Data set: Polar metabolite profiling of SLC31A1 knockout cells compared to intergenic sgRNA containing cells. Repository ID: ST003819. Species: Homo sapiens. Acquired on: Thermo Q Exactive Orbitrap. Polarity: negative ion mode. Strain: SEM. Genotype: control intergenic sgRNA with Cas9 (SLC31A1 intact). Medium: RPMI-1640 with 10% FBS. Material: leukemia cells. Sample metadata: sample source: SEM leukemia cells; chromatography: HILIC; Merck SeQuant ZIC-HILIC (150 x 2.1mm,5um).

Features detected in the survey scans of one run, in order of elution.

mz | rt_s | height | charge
154.006 | 126 | 3.7e5 | -
250.054 | 127 | 6.0e5 | 1
259.046 | 127 | 2.7e5 | -
375.145 | 127 | 2.6e5 | 1
448.307 | 127 | 2.5e5 | -
289.932 | 127 | 2.3e5 | -
517.988 | 127 | 2.3e5 | -
881.063 | 127 | 2.3e5 | -
177.056 | 127 | 2.0e5 | -
596.962 | 127 | 1.8e5 | -
129.092 | 129 | 2.4e6 | 1
457.053 | 129 | 2.2e6 | 1
413.064 | 129 | 4.9e5 | 1
195.030 | 129 | 4.1e5 | -
116.928 | 129 | 2.8e5 | -
187.007 | 129 | 2.6e5 | -
295.046 | 129 | 2.2e5 | -
194.906 | 129 | 2.0e5 | -
184.017 | 129 | 1.7e5 | -
281.030 | 129 | 1.7e5 | -
299.041 | 130 | 2.4e6 | 1
224.056 | 130 | 6.3e5 | 1
147.020 | 130 | 5.4e5 | -
153.019 | 130 | 2.7e5 | -
260.050 | 130 | 1.8e5 | -
164.035 | 130 | 1.8e5 | -
297.025 | 131 | 6.2e5 | 1
223.025 | 131 | 5.8e5 | -
295.898 | 131 | 5.2e5 | -
297.062 | 131 | 4.6e5 | -
312.055 | 131 | 3.0e5 | -
212.057 | 131 | 2.6e5 | -
331.192 | 131 | 2.5e5 | -
681.047 | 131 | 1.9e5 | -
435.033 | 131 | 1.7e5 | -
646.988 | 132 | 2.2e6 | 1
136.994 | 132 | 1.9e6 | -
171.103 | 132 | 6.4e5 | -
228.160 | 132 | 2.4e5 | -
175.098 | 132 | 1.9e5 | -
145.087 | 132 | 1.9e5 | -
577.027 | 132 | 1.8e5 | -
210.041 | 133 | 1.5e6 | 1
166.051 | 133 | 5.6e5 | -
148.987 | 133 | 3.7e5 | -
141.982 | 133 | 2.0e5 | -
122.002 | 134 | 5.2e5 | -
561.970 | 134 | 4.8e5 | 1
241.035 | 134 | 4.5e5 | -
212.020 | 134 | 4.0e5 | -
261.061 | 134 | 3.5e5 | -
157.087 | 134 | 3.3e5 | -
529.996 | 134 | 3.2e5 | -
93.034 | 134 | 3.1e5 | -
178.927 | 134 | 3.1e5 | -
449.048 | 134 | 2.9e5 | -
185.028 | 134 | 2.5e5 | -
178.982 | 134 | 2.4e5 | -
151.993 | 134 | 2.1e5 | -
241.085 | 134 | 1.8e5 | -
150.020 | 134 | 1.8e5 | -
226.036 | 134 | 1.7e5 | -
129.056 | 136 | 1.2e6 | -
178.984 | 136 | 7.5e5 | -
334.050 | 136 | 2.4e5 | -
443.038 | 136 | 2.2e5 | -
171.067 | 136 | 2.0e5 | -
181.014 | 136 | 1.9e5 | -
127.985 | 137 | 4.9e5 | -
246.034 | 137 | 3.8e5 | -
257.030 | 137 | 2.4e5 | -
122.007 | 138 | 2.4e6 | -
141.983 | 138 | 2.0e6 | 1
126.996 | 138 | 1.2e6 | 1
107.036 | 138 | 5.3e5 | -
132.057 | 138 | 4.6e5 | -
118.041 | 138 | 2.2e5 | -
163.062 | 138 | 2.1e5 | -
166.014 | 138 | 2.0e5 | -
175.062 | 138 | 1.7e5 | -
199.976 | 139 | 2.4e6 | 1
125.988 | 139 | 1.4e6 | -
166.054 | 139 | 1.4e6 | -
140.035 | 139 | 4.9e5 | -
121.052 | 139 | 3.5e5 | -
148.052 | 139 | 2.7e5 | -
134.036 | 139 | 2.0e5 | -
96.977 | 139 | 1.8e5 | -
197.013 | 140 | 4.3e5 | -
238.036 | 140 | 3.2e5 | -
133.017 | 140 | 2.9e5 | -
157.052 | 140 | 1.9e5 | -
169.014 | 141 | 6.3e5 | -
196.025 | 141 | 5.5e5 | -
109.041 | 141 | 3.2e5 | -
162.039 | 143 | 4.1e5 | -
106.041 | 143 | 3.9e5 | -
133.052 | 143 | 3.9e5 | -
145.052 | 143 | 3.9e5 | -
232.024 | 143 | 1.7e5 | -
